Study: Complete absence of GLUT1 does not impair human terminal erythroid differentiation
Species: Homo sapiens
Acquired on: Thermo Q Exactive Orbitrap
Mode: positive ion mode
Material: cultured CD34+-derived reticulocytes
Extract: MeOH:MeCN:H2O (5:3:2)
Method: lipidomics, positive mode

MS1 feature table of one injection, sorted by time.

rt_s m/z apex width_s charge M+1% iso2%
100 163.1117 1.9e4 7 - - -
100 907.2590 1.9e4 21 - - -
101 313.2734 1.3e5 9 - - -
101 415.3203 6.5e4 5 - - -
101 562.3230 4.2e4 8 - - -
101 225.2073 3.9e4 86 - - -
101 325.2734 3.4e4 5 - - -
101 489.3172 2.8e4 7 - - -
101 227.1643 1.8e4 59 - - -
101 184.1696 1.7e4 34 - - -
103 316.3209 1.2e5 7 - - -
103 746.5619 4.4e4 9 - - -
103 445.2917 4.2e4 9 - - -
103 251.2003 3.7e4 141 - - -
103 285.2422 3.6e4 43 - - -
103 408.3620 3.6e4 16 - - -
103 682.3906 3.5e4 7 - - -
103 241.1221 2.0e4 13 - - -
103 309.2268 1.8e4 53 - - -
103 567.3441 1.7e4 7 - - -
104 363.3102 1.3e5 5 - - -
104 380.3366 1.0e5 7 - - -
104 702.5353 5.0e4 9 - - -
104 505.3114 3.2e4 8 - - -
104 831.5564 2.2e4 12 - - -
105 439.3413 1.4e5 4 - - -
105 658.5093 8.1e4 10 - - -
105 762.4557 3.6e4 5 - - -
106 570.4571 1.4e5 10 1 31 -
106 614.4832 1.2e5 10 1 33 -
106 297.1694 1.0e5 8 - - -
106 339.2892 8.4e4 7 - - -
106 620.3917 7.7e4 9 - - -
106 560.3116 6.3e4 7 - - -
106 170.1174 5.1e4 152 - - -
106 463.3165 4.9e4 20 - - -
106 632.3922 4.5e4 16 - - -
106 204.1134 2.8e4 70 - - -
106 139.0753 2.3e4 76 - - -
106 199.1804 1.9e4 74 - - -
